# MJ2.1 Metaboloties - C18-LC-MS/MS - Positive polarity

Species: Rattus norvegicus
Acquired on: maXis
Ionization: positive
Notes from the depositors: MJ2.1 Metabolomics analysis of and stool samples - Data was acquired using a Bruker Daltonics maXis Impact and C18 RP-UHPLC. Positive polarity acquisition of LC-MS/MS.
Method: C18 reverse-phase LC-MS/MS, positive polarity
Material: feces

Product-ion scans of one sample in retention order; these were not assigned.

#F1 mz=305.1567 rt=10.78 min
#m/z (Th)|relative abundance (%)
90.9167|10
131.0076|8
132.0816|8
136.9381|8
136.9561|9
140.9802|9
144.9261|7
150.1323|7
160.0800|8
164.9333|10
174.9390|9
178.1061|10
187.0920|9
216.9872|7
218.9803|9
219.1682|7
219.9994|8
235.0854|8
237.9013|7
265.1693|8
303.1412|15
305.1560|100

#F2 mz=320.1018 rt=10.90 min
#m/z (Th)|relative abundance (%)
119.0899|11
131.0555|10
160.1152|11
176.1443|54
184.8860|10
200.9785|9
202.1273|11
205.0605|10
208.1124|11
238.1103|12
252.1151|100
253.1201|31
254.1132|31
255.1138|11
257.0259|9
273.1508|16
278.1349|9
280.1379|10
285.1382|10
286.1798|12
304.2083|11
308.0400|9

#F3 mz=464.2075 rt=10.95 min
#m/z (Th)|relative abundance (%)
80.9485|11
90.9799|13
120.9850|10
121.0616|10
135.0094|9
158.9664|13
170.0356|17
175.0259|8
183.0702|9
189.1072|8
214.0540|9
217.1045|10
226.9508|13
269.0622|8
281.0538|9
365.1455|8
376.1675|30
393.1432|21
415.1853|10
446.2049|8
462.3021|12
464.2073|100

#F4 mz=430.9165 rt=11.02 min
#m/z (Th)|relative abundance (%)
90.9776|45
90.9956|6
124.0895|5
148.9905|5
158.9645|100
159.9602|4
170.0390|5
184.8903|5
189.0838|5
205.0389|4
226.9531|83
227.0571|5
228.0198|4
268.0592|8
294.9436|8
309.0953|6
310.2964|6
365.1056|5
413.3473|5
428.2846|7
429.2389|6
429.2700|8
